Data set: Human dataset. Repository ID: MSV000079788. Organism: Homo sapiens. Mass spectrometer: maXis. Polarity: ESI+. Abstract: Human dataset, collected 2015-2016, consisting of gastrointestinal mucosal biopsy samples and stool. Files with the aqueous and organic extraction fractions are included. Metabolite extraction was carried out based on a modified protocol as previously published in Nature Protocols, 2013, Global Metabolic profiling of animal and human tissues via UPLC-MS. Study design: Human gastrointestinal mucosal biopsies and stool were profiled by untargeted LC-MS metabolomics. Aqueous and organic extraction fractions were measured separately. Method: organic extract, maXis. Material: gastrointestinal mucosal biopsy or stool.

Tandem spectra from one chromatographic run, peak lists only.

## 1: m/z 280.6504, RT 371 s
mass_to_charge = [104.1042,112.9896,118.9177,123.1150,124.9967,131.0054,135.1153,135.9225,136.9299,139.0342,143.0900,149.0244,154.9386,162.9447,163.9490,166.9355,177.0980,180.9528,184.0704,185.0726,185.1010,192.9531,199.9724,207.9952,210.9655,217.9941,228.9743,240.0294]
abundance = [26,11,37,6,19,6,8,15,46,7,8,11,41,52,20,7,7,30,100,11,7,22,8,8,19,8,15,11]

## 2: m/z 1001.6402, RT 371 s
mass_to_charge = [104.1042,105.1106,184.0711,185.0730,289.9542,339.2817,373.9993,389.3080,399.0455,425.9654,436.4077,478.7109,480.3372,481.3454,482.3480,483.3564,485.2572,504.3393,505.3340,522.3464,522.4085,523.3522,523.4302,524.3574,544.3234,545.3333,897.4968,996.3572]
abundance = [15,1,25,2,2,2,2,1,1,2,2,2,17,5,4,2,2,4,5,100,4,29,1,8,7,3,2,1]

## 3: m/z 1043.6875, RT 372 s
mass_to_charge = [104.1054,105.1085,184.0710,185.0739,258.1097,504.3379,505.3426,522.3475,523.3510,524.3524,536.3640,544.3265,625.4396,1043.6862]
abundance = [14,1,22,2,1,5,1,100,25,5,3,1,2,11]

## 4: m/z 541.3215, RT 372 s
mass_to_charge = [104.1049,105.1089,124.9968,146.9787,162.9439,176.9891,180.9554,184.0709,210.9633,212.0488,236.9828,240.0971,321.2080,339.2169,339.2838,340.2869,361.2697,441.2339,446.2614,475.2070,476.2110,485.2569,486.2606,504.2676,504.3398,511.7864,525.2205,541.3171]
abundance = [38,2,2,20,4,3,2,6,2,4,2,2,2,3,18,3,2,3,2,3,2,100,14,2,10,2,2,3]

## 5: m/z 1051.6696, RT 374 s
mass_to_charge = [104.1061,131.0833,184.0743,186.0710,187.0774,233.0667,238.0515,258.1271,339.2875,341.2630,389.2989,390.3065,416.2872,458.2392,504.3384,505.3351,522.3536,522.7428,523.3591,524.3516,525.2153,544.3385,552.2958,557.3252,574.2980,723.5334,782.5660,783.5555]
abundance = [12,3,25,3,3,3,3,3,4,4,14,3,3,3,5,3,100,3,23,8,3,3,3,3,3,3,4,3]

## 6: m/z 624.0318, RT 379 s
mass_to_charge = [184.0739,331.9532,351.9594,393.9694,413.9754,415.9734,455.9857,457.9840,475.9929,477.9888,540.0039,541.0078,558.0145,622.0286,624.0328]
abundance = [1,2,1,3,2,2,3,1,3,5,14,1,4,100,3]

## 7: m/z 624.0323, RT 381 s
mass_to_charge = [184.0718,269.9353,331.9527,351.9597,393.9699,413.9763,415.9702,455.9857,457.9815,475.9922,477.9874,540.0049,541.0073,558.0140,622.0288,624.0322]
abundance = [1,1,2,2,4,2,2,3,1,4,5,14,2,5,100,3]

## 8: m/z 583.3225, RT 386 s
mass_to_charge = [95.0843,97.1010,98.9836,104.1058,109.0278,109.0999,111.1180,121.0990,135.1216,139.1461,148.0633,151.1566,155.0093,156.0144,158.8067,184.0734,185.0773,249.2585,311.2021,317.0667,340.0897,340.2960,341.3023,342.3077,558.0091,580.3522,581.3669,583.3271]
abundance = [7,4,20,5,6,6,4,5,4,4,5,5,100,5,5,76,10,5,4,6,4,4,57,13,8,7,4,4]

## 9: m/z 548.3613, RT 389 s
mass_to_charge = [44.9619,60.9152,104.1048,105.1088,124.9978,163.0109,166.0576,184.0700,185.0733,199.1047,200.0426,207.9947,247.0216,258.1052,271.1813,279.1526,285.8187,303.7091,365.2986,409.2903,411.3044,476.2062,493.9934,502.7520,530.3490,530.4026,532.3502,548.3602]
abundance = [2,1,21,2,7,2,2,100,9,2,1,3,1,4,1,2,1,2,4,2,2,2,2,1,2,2,2,20]

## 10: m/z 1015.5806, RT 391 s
mass_to_charge = [184.0706,226.0472,244.0550,308.2922,339.2771,355.1787,367.2787,368.2812,369.2834,508.2947,509.2979,510.3049]
abundance = [2,1,4,2,1,1,100,28,3,12,4,1]

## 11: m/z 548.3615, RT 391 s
mass_to_charge = [95.0829,129.0592,131.0454,136.9312,179.9847,184.0705,185.0725,187.0836,188.0598,192.9562,196.0816,207.9948,225.0821,229.1192,235.1556,254.9698,258.1062,260.9204,265.2632,291.2258,295.1962,310.3056,321.2336,341.3037,415.7458,493.9934,530.3603,548.3615]
abundance = [6,8,6,7,10,100,19,7,6,8,8,10,7,7,6,7,7,7,7,8,6,8,7,8,6,12,10,21]

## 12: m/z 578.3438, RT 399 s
mass_to_charge = [115.0390,121.0997,125.0043,127.0771,133.0708,155.0104,164.1489,173.0802,184.0729,185.0762,189.0758,190.0791,209.0165,217.1091,237.2200,251.0333,269.0437,292.2989,293.3007,313.2697,364.2525,390.2737,391.2786,393.2951,437.2809,437.3235,438.3288,439.3318]
abundance = [20,12,11,11,21,24,14,13,100,14,89,14,18,23,12,23,13,51,18,11,12,80,36,11,15,83,24,13]

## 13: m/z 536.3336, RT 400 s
mass_to_charge = [97.0636,99.0440,104.1075,121.0997,125.0328,129.0521,154.9428,155.0097,164.0699,173.0807,174.0832,176.0357,184.0723,185.0755,253.0499,266.2849,267.2863,279.2678,295.2004,346.1020,364.2575,365.3339,378.2829,399.2132,399.3363,478.3307,500.1620,518.3506]
abundance = [7,8,13,6,7,40,7,17,6,100,14,7,36,10,10,26,8,12,6,7,29,7,8,7,7,8,7,8]

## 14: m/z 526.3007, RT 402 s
mass_to_charge = [98.9812,104.1030,109.0964,111.1138,121.0987,124.9950,125.0169,155.0080,163.1472,167.9833,173.0170,184.0689,185.0736,191.1874,249.2401,260.0510,267.2622,308.2859,340.2816,341.2966,342.3028,354.2892,355.2914,387.2831,389.2921,421.2653,443.1275,465.2266]
abundance = [13,8,8,3,5,5,3,9,4,4,7,91,4,3,3,5,9,5,7,100,24,10,4,6,5,4,4,4]

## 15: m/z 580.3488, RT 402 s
mass_to_charge = [95.0849,115.0711,120.9623,121.0953,124.9973,125.0569,143.0681,150.0984,168.0980,184.0695,185.0727,213.9516,217.1018,266.2752,271.9801,279.0557,279.2606,339.2818,341.2977,364.2505,417.2889,437.3132,438.3178,439.2741,439.3226,440.2688,441.3363,537.2428]
abundance = [7,7,8,8,7,21,12,7,8,100,10,8,54,7,8,14,15,7,12,9,18,26,19,17,9,6,7,9]

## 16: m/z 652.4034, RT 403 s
mass_to_charge = [91.0593,111.1119,124.9972,137.0563,180.1000,184.0692,185.0692,211.1062,215.0953,225.0121,229.1396,267.2570,292.9685,295.1909,315.9594,336.1098,339.2767,341.2969,395.3185,417.2998,440.0992,448.2470,472.1883,477.3449,478.3086,478.3507,649.4456,652.4064]
abundance = [5,4,9,16,6,100,5,8,5,4,4,4,5,4,4,4,5,13,5,4,4,4,4,30,4,5,6,9]

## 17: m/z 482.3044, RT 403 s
mass_to_charge = [95.0808,98.9789,109.0958,124.0101,155.0034,173.0126,216.0529,267.2553,285.2656,310.2963,311.2988,341.2899,342.2925,343.2944,421.2529]
abundance = [1,2,1,1,4,2,2,2,1,15,3,100,18,2,1]

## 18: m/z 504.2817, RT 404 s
mass_to_charge = [118.9139,120.9598,136.9253,154.9323,176.9839,184.0641,192.9470,194.9946,210.9582,290.9194,308.9300,341.2887,341.3406,342.2952,364.9532,381.2786,382.2894,421.1696,443.2305,444.2339,459.1939,461.2413,462.2457,463.2496,477.2034,478.2117,495.2149,504.2819]
abundance = [3,7,4,3,4,3,3,15,6,5,3,52,4,12,3,9,2,3,17,3,4,100,20,4,10,5,3,12]

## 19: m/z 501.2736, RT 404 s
mass_to_charge = [136.9240,145.9911,154.9375,163.9989,176.9839,184.0665,192.9493,194.9942,210.9573,228.9688,290.9232,308.9316,326.9362,341.2895,346.9464,361.2560,364.9536,381.2780,421.1813,443.2312,444.2346,459.1979,460.1950,461.2408,462.2436,477.2079,478.2080,495.2146]
abundance = [14,4,4,4,15,4,11,13,12,7,12,10,4,46,5,5,6,6,6,14,4,8,6,100,12,33,9,9]

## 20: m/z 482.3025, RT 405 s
mass_to_charge = [95.0799,98.9784,155.0018,173.0123,216.0520,267.2538,310.2939,311.2975,341.2879,342.2903,343.2930]
abundance = [1,2,5,2,1,2,16,4,100,17,2]

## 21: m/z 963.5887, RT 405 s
mass_to_charge = [155.0015,198.0413,216.0518,267.2527,310.2938,311.2950,341.2870,342.2898,343.2953,421.2474,422.2487,464.2885,465.2907,466.2921,482.2993,483.3011,484.3019]
abundance = [3,1,5,1,6,1,92,20,2,8,2,25,7,2,100,23,5]

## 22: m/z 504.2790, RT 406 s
mass_to_charge = [120.9598,136.9252,145.9896,154.9317,163.9994,192.9463,194.9919,210.9602,228.9692,290.9182,308.9290,341.2855,342.2900,342.3206,346.9438,363.2658,381.2761,439.1898,443.2292,444.2361,459.1929,460.1962,461.2380,462.2444,463.2427,477.2069,495.2198,504.2814]
abundance = [7,5,6,4,4,4,20,4,4,8,5,41,16,4,6,4,5,4,17,4,7,8,100,38,5,9,4,14]

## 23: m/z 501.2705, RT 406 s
mass_to_charge = [120.9616,136.9240,140.0573,184.0634,192.9446,194.9942,210.9563,216.8836,228.9697,234.8922,252.9064,270.9169,272.9041,290.9190,308.9248,341.2870,342.2854,361.2547,364.9504,381.2803,421.1822,443.2304,459.1940,461.2383,462.2456,477.2025,478.2072,495.2195]
abundance = [6,18,7,9,10,18,10,6,9,5,9,6,5,16,15,49,12,8,10,9,7,17,22,100,7,18,9,7]

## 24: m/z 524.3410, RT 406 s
mass_to_charge = [104.1006,105.1045,124.9924,166.0520,184.0632,185.0656,258.0948,341.2855,506.3303,507.3342,524.3403]
abundance = [18,1,6,2,100,6,3,4,5,1,18]

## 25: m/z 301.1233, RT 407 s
mass_to_charge = [95.8636,104.0994,106.9835,112.9337,112.9833,113.9881,118.9129,124.9897,136.9227,139.0251,147.1037,154.9319,156.9348,161.9494,162.9355,172.9400,174.9382,177.0798,180.9463,184.0629,192.9471,210.9556,228.9626,237.1191,259.1436,262.9846,282.2635,301.1230]
abundance = [8,23,10,9,12,8,49,10,100,14,8,47,12,8,16,28,9,8,14,32,47,27,17,10,8,9,10,11]

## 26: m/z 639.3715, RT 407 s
mass_to_charge = [104.1043,124.9934,146.9723,156.9871,163.0726,166.0536,184.0628,185.0649,197.0663,201.1006,266.2665,287.1359,294.8427,307.0094,328.1795,341.2836,390.2536,413.1996,456.9890,459.2772,469.0586,496.3069,506.3227,524.3354,525.3420,583.2662,621.9988,639.3691]
abundance = [3,2,4,2,2,2,100,11,4,6,2,2,2,2,2,5,2,2,2,3,2,2,2,2,2,2,2,76]

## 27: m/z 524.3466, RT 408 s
mass_to_charge = [104.1017,105.1039,124.9934,166.0541,184.0653,185.0668,258.0966,341.2872,506.3331,507.3363,524.3443]
abundance = [25,2,9,3,100,8,3,5,6,2,24]

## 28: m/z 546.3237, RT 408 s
mass_to_charge = [104.1015,105.1035,133.0782,146.9740,162.9369,165.0831,176.9811,184.0627,240.0879,291.2168,341.2859,342.2891,343.2944,443.2290,487.2528,488.2565,489.2570,490.2549,506.3293,507.3375,513.7755,543.8162,546.3228]
abundance = [32,2,1,20,3,1,2,3,2,2,20,5,2,4,100,26,5,1,3,2,1,1,16]

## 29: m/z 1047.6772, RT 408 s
mass_to_charge = [104.1013,105.1034,184.0636,185.0663,506.3324,507.3378,524.3431,525.3460,526.3462,538.3576,1047.6755]
abundance = [11,1,20,2,5,1,100,26,5,1,11]

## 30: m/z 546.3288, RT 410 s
mass_to_charge = [104.1021,105.1055,121.0577,123.1112,146.9748,159.0569,162.9386,163.0068,176.9854,177.1054,184.0641,209.1059,212.0426,240.0873,247.1954,291.2166,292.2848,341.2893,342.2920,403.2113,443.2330,487.2571,487.3255,488.2600,489.2614,506.3365,507.3481,546.3272]
abundance = [35,2,2,2,26,2,2,2,3,2,5,2,2,2,3,3,2,22,8,2,2,100,3,30,4,3,2,13]
